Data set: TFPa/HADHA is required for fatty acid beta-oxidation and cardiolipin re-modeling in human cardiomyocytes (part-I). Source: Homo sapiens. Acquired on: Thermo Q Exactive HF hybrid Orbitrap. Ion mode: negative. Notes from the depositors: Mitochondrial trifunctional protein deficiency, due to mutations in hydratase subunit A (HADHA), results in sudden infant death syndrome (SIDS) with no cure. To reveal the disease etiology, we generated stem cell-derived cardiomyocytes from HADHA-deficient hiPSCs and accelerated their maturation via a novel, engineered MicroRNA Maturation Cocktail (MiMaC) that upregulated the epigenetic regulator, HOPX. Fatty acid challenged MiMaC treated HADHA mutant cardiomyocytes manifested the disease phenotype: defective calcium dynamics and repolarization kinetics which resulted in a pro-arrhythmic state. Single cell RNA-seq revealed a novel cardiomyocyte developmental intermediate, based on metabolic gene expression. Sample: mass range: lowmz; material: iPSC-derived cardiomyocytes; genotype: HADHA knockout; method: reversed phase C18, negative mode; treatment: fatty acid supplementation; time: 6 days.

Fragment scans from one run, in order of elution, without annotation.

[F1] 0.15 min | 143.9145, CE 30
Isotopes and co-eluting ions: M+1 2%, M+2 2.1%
99.925:1000, 143.915:140

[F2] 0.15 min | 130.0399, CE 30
130.040:1000, 89.013:542

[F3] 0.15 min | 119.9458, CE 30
99.925:1000

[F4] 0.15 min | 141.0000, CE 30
114.009:1000, 134.487:923

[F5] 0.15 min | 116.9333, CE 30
99.925:1000, 90.008:44

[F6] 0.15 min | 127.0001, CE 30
121.697:1000

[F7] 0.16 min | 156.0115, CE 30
156.012:1000, 92.049:368, 79.980:24, 129.045:21, 78.972:12, 146.147:11

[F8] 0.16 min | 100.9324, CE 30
100.932:1000, 95.147:37, 85.214:33, 84.675:32

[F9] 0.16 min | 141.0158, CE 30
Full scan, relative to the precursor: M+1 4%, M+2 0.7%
117.854:1000, 77.013:978

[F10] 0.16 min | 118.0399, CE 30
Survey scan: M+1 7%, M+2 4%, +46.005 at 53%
100.925:1000, 118.040:830, 91.029:454, 82.099:80

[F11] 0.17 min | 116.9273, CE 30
116.927:1000, 99.925:252, 90.008:15

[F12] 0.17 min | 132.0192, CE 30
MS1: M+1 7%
77.013:1000, 91.029:521, 132.020:305, 81.044:248

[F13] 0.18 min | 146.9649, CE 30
115.428:1000, 79.898:990, 128.081:944, 139.206:938

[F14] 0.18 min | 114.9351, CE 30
114.935:1000, 97.930:25

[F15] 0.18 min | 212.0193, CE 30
148.112:1000, 146.096:427, 92.049:301, 141.000:292, 136.043:218, 156.012:200, 134.027:61

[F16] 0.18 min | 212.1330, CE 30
148.112:1000, 146.096:438, 92.049:287, 141.001:285, 136.043:201, 156.012:183

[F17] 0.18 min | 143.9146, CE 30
99.925:1000, 143.914:130

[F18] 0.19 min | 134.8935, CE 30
134.894:1000, 99.925:15, 117.855:9, 105.138:8

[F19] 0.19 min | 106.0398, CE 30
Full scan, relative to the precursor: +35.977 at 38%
106.040:1000, 79.029:38, 76.120:29, 73.425:25, 101.497:21, 97.953:20

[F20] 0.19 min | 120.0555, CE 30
120.055:1000, 99.925:66, 93.008:57

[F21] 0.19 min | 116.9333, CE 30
99.925:1000, 90.008:32

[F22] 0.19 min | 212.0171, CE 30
148.112:1000, 146.097:396, 141.000:265, 92.049:257, 136.043:234, 156.011:175, 134.027:63

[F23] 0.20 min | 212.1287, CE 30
148.112:1000, 146.096:453, 141.000:310, 92.049:285, 136.042:221, 156.012:218

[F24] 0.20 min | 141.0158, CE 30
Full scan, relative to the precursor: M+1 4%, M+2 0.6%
141.019:1000, 114.009:768, 80.684:447

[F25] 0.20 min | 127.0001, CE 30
83.543:1000, 89.967:976, 112.908:959, 102.143:920

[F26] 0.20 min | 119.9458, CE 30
99.925:1000, 70.009:657

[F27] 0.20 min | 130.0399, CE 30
130.040:1000, 89.013:366, 103.210:105, 98.283:97, 74.967:96

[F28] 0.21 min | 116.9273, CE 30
116.927:1000, 99.925:234, 90.008:9

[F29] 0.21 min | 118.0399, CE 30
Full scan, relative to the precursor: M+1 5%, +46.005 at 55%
118.040:1000, 91.029:696, 100.925:556, 106.014:92

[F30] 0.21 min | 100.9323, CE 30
100.932:1000, 99.925:724, 100.925:501, 100.966:61

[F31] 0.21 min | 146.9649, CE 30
90.639:1000, 80.621:977

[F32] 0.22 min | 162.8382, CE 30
162.838:1000, 125.898:17

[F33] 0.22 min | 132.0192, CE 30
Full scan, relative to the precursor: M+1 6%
91.029:1000, 77.013:784, 132.020:239

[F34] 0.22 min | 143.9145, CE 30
99.925:1000, 143.915:133

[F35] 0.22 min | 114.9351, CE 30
114.935:1000, 97.930:15, 96.069:8

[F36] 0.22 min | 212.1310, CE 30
148.112:1000, 146.097:457, 141.000:317, 92.049:309, 136.043:233, 156.011:232

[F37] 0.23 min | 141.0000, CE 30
71.772:1000, 124.832:964

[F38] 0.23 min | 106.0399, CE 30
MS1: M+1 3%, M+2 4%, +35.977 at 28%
106.040:1000, 94.406:24

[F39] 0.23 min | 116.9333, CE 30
99.925:1000, 90.008:42

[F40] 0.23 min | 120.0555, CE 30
120.055:1000, 79.029:77, 99.925:61
